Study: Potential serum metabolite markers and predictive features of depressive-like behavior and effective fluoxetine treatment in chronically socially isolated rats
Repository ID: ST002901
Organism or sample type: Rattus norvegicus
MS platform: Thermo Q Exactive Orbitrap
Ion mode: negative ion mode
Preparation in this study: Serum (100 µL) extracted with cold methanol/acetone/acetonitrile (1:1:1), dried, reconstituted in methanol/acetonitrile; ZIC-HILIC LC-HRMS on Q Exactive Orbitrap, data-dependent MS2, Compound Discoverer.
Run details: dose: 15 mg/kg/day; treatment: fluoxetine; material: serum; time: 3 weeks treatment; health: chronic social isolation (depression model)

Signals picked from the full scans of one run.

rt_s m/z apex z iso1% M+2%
743 122.0008 2.1e4 - - -
743 357.9743 1.9e4 - - -
743 98.9500 1.6e4 - - -
743 159.0308 1.1e4 - - -
743 308.1179 1.0e4 - - -
743 171.0284 8.3e3 - - -
746 101.0254 4.1e5 - - -
746 86.0002 2.3e5 - - -
746 128.9608 1.1e5 - - -
746 264.0406 7.8e4 - - -
746 307.0644 2.4e4 - - -
746 92.9286 1.9e4 - - -
749 134.8664 1.7e5 - - -
749 162.0781 1.4e5 - - -
749 129.9769 1.0e5 - - -
749 155.8752 8.5e4 - - -
749 452.9223 3.0e4 - - -
749 159.8703 1.6e4 - - -
749 496.9486 1.5e4 - - -
749 230.0650 1.5e4 - - -
749 428.9608 1.3e4 - - -
749 306.9190 1.2e4 - - -
749 138.8613 1.2e4 - - -
749 204.0486 1.1e4 - - -
749 98.9079 8.7e3 - - -
753 201.0387 3.6e5 - - -
753 174.0027 3.0e5 1 4 -
753 227.1042 2.7e5 - - -
753 132.8690 2.4e5 - - -
753 136.8643 7.8e4 - - -
753 307.1145 7.2e4 - - -
753 214.0492 4.6e4 - - -
753 215.0334 4.2e4 - - -
753 281.1077 2.8e4 - - -
753 360.9740 2.7e4 - - -
753 251.0773 2.5e4 - - -
753 280.0284 2.4e4 - - -
753 148.9810 1.4e4 - - -
753 238.9499 1.3e4 - - -
753 170.9452 1.2e4 - - -
753 375.1015 1.2e4 - - -
753 240.9469 1.1e4 - - -
753 139.0048 1.1e4 - - -
756 89.0222 3.6e5 - - -
756 400.1117 3.5e4 - - -
756 300.1928 2.7e4 - - -
756 250.0180 8.0e3 - - -
756 126.9063 7.9e3 - - -
759 185.0574 4.3e5 - - -
759 225.0498 2.8e5 - - -
759 141.0681 6.9e4 - - -
763 93.0101 3.7e4 - - -
763 361.0227 2.7e4 - - -
763 129.0399 1.7e4 - - -
763 178.0447 1.3e4 - - -
763 159.1036 1.2e4 - - -
763 112.0054 1.0e4 - - -
763 123.0101 9.8e3 - - -
766 147.0310 5.3e5 1 5 -
766 75.0089 4.9e5 - - -
766 175.0732 2.8e5 - - -
766 175.0867 2.7e5 - - -
766 149.0465 2.0e5 1 6 -
766 132.0808 2.0e5 - - -
766 157.0627 1.8e5 - - -
766 133.0154 1.7e5 - - -
766 210.0656 1.6e5 - - -
766 220.0942 1.6e5 - - -
766 71.0139 1.5e5 - - -
766 310.0631 1.2e5 - - -
766 221.0126 1.2e5 - - -
766 117.0206 1.1e5 - - -
766 89.0474 1.0e5 - - -
766 243.9680 8.8e4 - - -
766 439.1532 8.7e4 - - -
766 232.0472 8.2e4 - - -
766 264.1199 8.1e4 - - -
766 259.0657 7.2e4 - - -
766 114.0572 5.3e4 - - -
766 74.0249 5.2e4 - - -
766 320.0182 4.8e4 - - -
766 187.0426 4.6e4 - - -
766 171.9479 4.0e4 - - -
766 152.0033 3.8e4 - - -
766 258.0499 3.4e4 - - -
766 166.0446 3.0e4 - - -
766 224.0780 2.3e4 - - -
766 124.0415 2.2e4 - - -
766 136.0414 2.0e4 - - -
766 155.9531 1.4e4 - - -
766 119.0263 1.2e4 - - -
766 564.3302 1.1e4 - - -
766 244.9678 1.0e4 - - -
766 118.0172 9.5e3 - - -
766 201.9581 9.5e3 - - -
766 122.0341 8.2e3 - - -
769 286.0601 1.9e5 1 8 -
769 286.1019 7.7e4 - - -
769 378.0507 4.5e4 - - -
769 540.3300 2.6e4 - - -
769 284.1248 2.3e4 - - -
769 99.9267 2.0e4 - - -
769 117.9300 2.0e4 - - -
769 267.0720 1.9e4 - - -
769 215.0103 9.7e3 - - -
769 354.0473 8.4e3 - - -
769 135.0212 7.8e3 - - -
772 61.9882 3.0e5 - - -
772 129.0570 2.5e5 - - -
772 112.9911 3.0e4 - - -
772 137.0367 2.4e4 - - -
772 111.0101 2.0e4 - - -
772 293.0488 1.7e4 - - -
772 171.0673 9.0e3 - - -
772 106.0058 8.6e3 - - -
776 269.0877 2.0e5 1 13 -
776 632.2045 1.5e5 1 24 -
776 181.0297 1.4e5 - - -
776 129.9769 8.1e4 - - -
776 247.0435 4.0e4 - - -
776 218.9638 2.3e4 - - -
776 529.7543 2.2e4 2 50 -
776 832.8745 2.1e4 - - -
776 130.9587 9.8e3 - - -
776 85.9988 8.9e3 - - -
776 160.0625 7.3e3 - - -
779 61.9883 3.2e5 - - -
779 268.0859 2.2e5 - - -
779 172.9586 4.2e4 - - -
779 178.0728 3.8e4 - - -
779 121.0421 1.2e4 - - -
779 136.0527 9.4e3 - - -
779 164.8918 6.7e3 - - -
779 340.9597 6.4e3 - - -
782 401.2151 4.2e5 1 16 -
782 549.1668 1.9e5 - - -
782 303.1308 1.4e5 - - -
782 296.0862 1.3e5 - - -
782 364.0738 4.6e4 - - -
782 220.0079 3.5e4 - - -
782 423.1973 2.3e4 - - -
782 94.0054 1.7e4 - - -
782 169.0879 8.8e3 - - -
786 233.0781 1.7e5 - - -
786 266.0880 2.2e4 - - -
786 124.0163 1.2e4 - - -
786 78.9191 9.7e3 - - -
786 112.9550 7.5e3 - - -
789 265.1040 1.7e4 - - -
789 258.1093 9.6e3 - - -
792 91.0293 2.8e5 - - -
792 131.0473 1.1e5 - - -
792 146.9842 6.0e4 - - -
792 236.0779 4.1e4 - - -
792 293.0811 4.0e4 - - -
792 292.9866 3.2e4 - - -
792 309.1300 2.9e4 - - -
792 360.9741 2.6e4 - - -
792 387.1147 2.3e4 - - -
792 94.9258 1.9e4 - - -
792 77.0157 1.2e4 - - -
792 452.9224 1.2e4 - - -
795 132.8690 3.3e5 - - -
795 228.0632 2.6e4 - - -
795 89.0427 2.4e4 - - -
795 306.9191 8.6e3 - - -
795 146.0259 8.4e3 - - -
799 112.9838 2.6e4 - - -
799 157.0376 2.5e4 - - -
799 259.0129 2.5e4 - - -
799 384.9355 1.7e4 - - -
799 175.0062 1.5e4 - - -
799 336.1411 1.5e4 - - -
799 645.8037 1.4e4 - - -
799 404.9999 1.1e4 - - -
799 128.0543 1.0e4 - - -
799 232.9251 9.4e3 - - -
799 163.0411 9.4e3 - - -
799 324.9239 8.5e3 - - -
799 61.9892 7.7e3 - - -
799 239.0773 6.8e3 - - -
799 240.9109 5.9e3 - - -
802 101.0254 3.5e5 - - -
802 275.0319 2.3e5 - - -
802 648.1996 6.2e4 1 36 -
802 314.0188 4.7e4 - - -
802 262.9895 4.0e4 - - -
802 280.1037 2.3e4 - - -
802 121.9453 1.3e4 - - -
802 84.9436 1.0e4 - - -
802 250.0182 1.0e4 - - -
802 208.9351 9.7e3 - - -
802 153.0316 9.6e3 - - -
802 342.9572 9.2e3 - - -
802 126.9063 8.0e3 - - -
802 164.0476 7.4e3 - - -
805 696.3270 1.5e5 2 73 -
805 239.0345 7.1e4 - - -
805 286.1771 3.0e4 - - -
805 300.1200 2.4e4 - - -
